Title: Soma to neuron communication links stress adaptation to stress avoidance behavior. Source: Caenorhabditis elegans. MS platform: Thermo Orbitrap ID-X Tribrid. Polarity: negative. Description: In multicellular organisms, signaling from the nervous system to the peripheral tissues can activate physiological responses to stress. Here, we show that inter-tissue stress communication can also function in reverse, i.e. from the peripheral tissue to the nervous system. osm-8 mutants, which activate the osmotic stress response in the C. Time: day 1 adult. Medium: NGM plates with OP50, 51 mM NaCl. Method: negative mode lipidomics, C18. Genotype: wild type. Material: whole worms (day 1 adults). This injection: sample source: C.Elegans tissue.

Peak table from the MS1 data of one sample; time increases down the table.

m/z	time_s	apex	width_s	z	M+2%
427.3425	213	1.4e5	30	-	-
441.1077	213	1.3e5	6	-	-
525.4157	213	1.2e5	35	-	-
523.3275	213	1.1e5	8	-	-
443.2647	213	1.0e5	90	-	-
369.2642	213	1.0e5	67	-	-
361.1324	213	8.2e4	6	-	-
391.1795	214	2.0e5	6	-	-
858.4760	214	1.8e5	40	-	-
399.2747	214	1.6e5	35	-	-
385.2955	214	1.5e5	26	-	-
371.2798	214	1.4e5	32	-	-
385.2591	214	1.2e5	50	-	-
439.3425	214	1.0e5	29	-	-
509.3843	214	1.0e5	23	-	-
553.4107	214	6.7e4	30	-	-
301.2011	216	5.5e5	6	-	-
372.2752	216	5.1e5	9	1	-
473.2828	216	4.3e5	32	-	-
369.3006	216	4.0e5	32	1	-
313.2384	216	2.6e5	23	-	-
451.2007	216	1.9e5	6	-	-
706.4294	216	1.8e5	11	-	-
483.3686	216	1.7e5	18	-	-
660.3877	216	1.7e5	9	-	-
487.3273	216	1.5e5	8	-	-
493.3894	216	1.4e5	23	-	-
924.5227	216	1.2e5	34	-	-
343.2486	216	1.1e5	32	-	-
261.0977	216	1.1e5	34	-	-
467.3375	216	1.1e5	27	-	-
329.1969	216	1.0e5	37	-	-
942.5338	216	1.0e5	21	-	-
551.4316	216	1.0e5	46	-	-
481.3531	216	9.3e4	26	-	-
398.3352	216	9.2e4	35	-	-
455.2285	216	7.4e4	14	-	-
371.3162	216	6.8e4	14	-	-
937.5138	217	5.6e5	8	1	-
530.1975	217	3.6e5	9	1	-
552.3304	217	2.2e5	8	-	-
948.5214	217	2.1e5	24	1	-
465.2231	217	1.9e5	8	-	-
271.1549	217	1.7e5	21	-	-
409.3319	217	1.6e5	32	-	-
483.4052	217	1.6e5	8	-	-
329.2333	217	1.6e5	26	-	-
602.3456	217	1.6e5	11	-	-
846.4756	217	1.5e5	32	-	-
411.3111	217	1.5e5	37	-	-
497.3844	217	1.4e5	34	-	-
386.1946	217	1.4e5	9	-	-
597.4367	217	1.4e5	12	-	-
952.5539	217	1.2e5	40	1	-
527.4315	217	1.1e5	29	-	-
273.1704	217	1.1e5	11	-	-
559.3124	217	9.4e4	14	-	-
547.3124	217	9.1e4	29	-	-
611.4524	217	9.0e4	26	-	-
870.5125	217	7.9e4	24	-	-
301.2319	219	4.0e5	8	-	-
353.3057	219	2.5e5	35	-	-
469.3895	219	2.1e5	29	-	-
828.4660	219	1.8e5	14	-	-
569.1368	219	1.7e5	12	-	-
390.2854	219	1.5e5	6	-	-
325.2382	219	1.5e5	44	-	-
550.3146	219	1.5e5	14	-	-
455.3375	219	1.3e5	23	-	-
532.3041	219	1.3e5	8	-	-
469.3531	219	1.1e5	52	-	-
397.2955	219	1.0e5	30	-	-
625.4680	219	1.0e5	32	-	-
257.2121	219	9.7e4	20	-	-
485.3478	219	9.7e4	29	-	-
583.4577	219	9.0e4	53	-	-
485.3842	219	8.8e4	27	-	-
513.3790	219	8.5e4	29	-	-
908.5281	219	8.4e4	17	-	-
295.2640	221	5.2e5	6	-	-
311.2589	221	4.4e5	18	1	-
467.3737	221	2.7e5	30	1	-
327.2538	221	2.6e5	44	-	-
425.3269	221	1.9e5	49	-	-
327.2903	221	1.7e5	15	-	-
932.5272	221	1.7e5	17	-	-
353.2694	221	1.3e5	34	-	-
567.4262	221	1.0e5	15	-	-
423.3475	221	9.9e4	32	-	-
399.3112	221	9.3e4	23	-	-
357.2643	221	8.0e4	34	-	-
604.3616	222	1.8e5	9	-	-
383.2799	222	1.5e5	73	-	-
413.3268	222	1.5e5	43	-	-
511.4000	222	1.4e5	31	-	-
367.2849	222	1.1e5	53	-	-
553.4470	222	9.6e4	46	-	-
840.4651	222	7.5e4	29	-	-
462.2986	224	3.8e5	6	-	-
744.4446	224	3.1e5	14	1	-
